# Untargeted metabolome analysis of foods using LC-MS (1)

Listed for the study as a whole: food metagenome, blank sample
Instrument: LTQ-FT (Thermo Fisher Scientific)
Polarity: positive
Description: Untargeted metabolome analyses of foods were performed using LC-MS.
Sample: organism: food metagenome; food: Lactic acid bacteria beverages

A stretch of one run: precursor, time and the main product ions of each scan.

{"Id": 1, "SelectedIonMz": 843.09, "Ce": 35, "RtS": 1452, "msms": [[653.411,999],[671.223,729],[824.483,719],[734.651,614],[744.924,316],[470.996,295],[680.379,250],[542.454,202],[524.201,168],[725.295,143],[827.341,89]]}

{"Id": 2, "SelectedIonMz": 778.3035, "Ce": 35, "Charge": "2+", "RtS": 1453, "msms": [[688.368,999],[697.376,732],[670.404,468],[688.998,270],[655.494,199],[729.607,135],[1247.568,135],[760.662,129],[1193.416,114],[1409.636,112],[1263.521,99],[662.096,94],[661.353,83],[679.913,83],[952.030,79],[639.249,76],[720.413,75],[1391.786,75],[711.472,72],[566.692,66],[671.222,62],[1119.525,58],[532.460,57],[1410.394,55],[1281.521,53],[1153.497,52],[748.311,49],[759.826,49]]}

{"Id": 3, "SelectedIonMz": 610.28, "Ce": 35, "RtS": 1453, "msms": [[574.417,999],[592.277,815],[364.042,47],[597.898,37],[543.043,33],[552.512,31],[590.931,26],[286.189,22],[589.735,20],[520.298,19],[517.214,17],[513.129,17],[564.727,17],[537.416,16],[487.814,16],[497.432,16],[551.662,14],[370.874,13],[586.016,12],[393.969,12],[583.282,11],[445.513,10],[430.046,10]]}

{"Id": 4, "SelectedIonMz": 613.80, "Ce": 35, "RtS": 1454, "msms": [[605.030,999],[596.047,916],[595.300,648],[529.987,287],[602.615,283],[578.501,281],[577.355,280],[586.461,200],[567.722,135],[412.482,114],[589.150,113],[571.171,97],[559.212,88],[310.311,75],[370.243,71],[594.675,71],[596.668,70],[421.213,69],[490.486,67],[593.203,64],[369.296,61],[410.296,59],[361.265,53],[506.808,52],[388.053,52],[528.898,49],[451.069,45],[496.028,38]]}

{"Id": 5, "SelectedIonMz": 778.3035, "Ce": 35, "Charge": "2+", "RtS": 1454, "msms": [[688.544,999],[697.292,562],[698.023,256],[760.443,240],[655.406,234],[670.280,205],[761.108,193],[720.426,185],[1409.500,147],[689.378,146],[661.242,138],[621.394,138],[731.848,111],[960.232,96],[671.123,91],[518.787,88],[1246.852,80],[1391.905,79],[729.423,75],[639.566,72],[724.261,68],[680.954,63],[1247.546,60],[575.468,59],[1101.441,57],[1248.594,54],[1065.658,54],[1035.276,48]]}

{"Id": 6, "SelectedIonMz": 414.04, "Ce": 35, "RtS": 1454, "msms": [[323.974,999],[395.855,568],[404.893,420],[284.290,204],[396.779,193],[397.917,159],[383.235,146],[378.194,139],[364.892,137],[368.295,99],[353.736,95],[369.012,87],[294.060,85],[301.254,82],[377.149,63],[359.913,60],[364.227,55],[399.190,54],[288.197,51],[284.983,38],[171.103,35],[407.189,33],[409.356,33],[366.096,31],[149.132,31],[387.387,28],[262.922,25],[349.288,25]]}

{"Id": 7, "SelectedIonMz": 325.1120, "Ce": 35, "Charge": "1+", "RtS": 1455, "msms": [[268.165,999],[269.220,409],[288.897,269],[307.098,122],[271.039,70],[259.051,47],[162.837,40],[212.109,36],[216.963,15],[127.056,14],[144.922,14],[241.241,13],[278.925,12],[184.023,10],[253.085,10]]}

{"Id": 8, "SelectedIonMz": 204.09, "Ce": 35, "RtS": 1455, "msms": [[167.971,999],[113.914,655],[186.028,604],[144.006,451],[126.045,442],[138.013,308],[156.099,291],[144.999,98],[95.956,86],[126.993,84],[187.055,68],[149.889,65],[109.024,34],[162.142,33],[96.878,26],[162.953,22],[109.970,16],[173.926,13],[100.913,12],[157.898,12]]}

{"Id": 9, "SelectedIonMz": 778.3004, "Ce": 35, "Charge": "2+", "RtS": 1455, "msms": [[760.035,999],[670.470,736],[697.265,481],[1391.659,311],[688.532,303],[582.675,295],[639.403,275],[648.466,275],[616.301,257],[646.978,249],[1153.698,214],[1247.633,197],[559.586,185],[1281.793,147],[661.980,142],[1229.626,135],[683.829,131],[1264.107,120],[621.794,113],[761.397,110],[655.527,102],[829.558,101],[386.136,88],[1548.316,85],[760.688,83],[729.446,71],[1299.178,70],[367.418,68]]}

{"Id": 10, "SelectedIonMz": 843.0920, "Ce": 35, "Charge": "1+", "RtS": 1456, "msms": [[815.400,999],[599.444,572],[718.978,452],[695.251,294],[595.987,259],[627.387,203],[790.240,175],[634.213,157],[824.626,109]]}

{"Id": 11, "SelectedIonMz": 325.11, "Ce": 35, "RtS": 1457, "msms": [[268.198,999],[269.183,450],[289.011,346],[307.088,202],[162.881,158],[288.342,150],[270.952,117],[228.942,82],[247.098,82],[173.140,70],[212.005,41],[213.013,32],[126.876,28],[263.286,24],[209.073,20],[297.130,19],[252.734,16],[192.976,14],[255.962,14],[144.825,11],[265.324,11]]}

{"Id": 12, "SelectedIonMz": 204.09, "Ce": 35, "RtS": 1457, "msms": [[167.988,999],[186.058,667],[143.937,595],[113.957,586],[126.002,447],[137.993,255],[156.015,235],[145.048,147],[95.971,114],[126.932,108],[186.942,68],[162.179,66],[174.062,51],[150.001,43],[162.941,43],[84.876,39],[83.975,28],[96.997,22],[108.993,22],[123.956,16],[110.054,15],[180.947,14],[98.856,13]]}
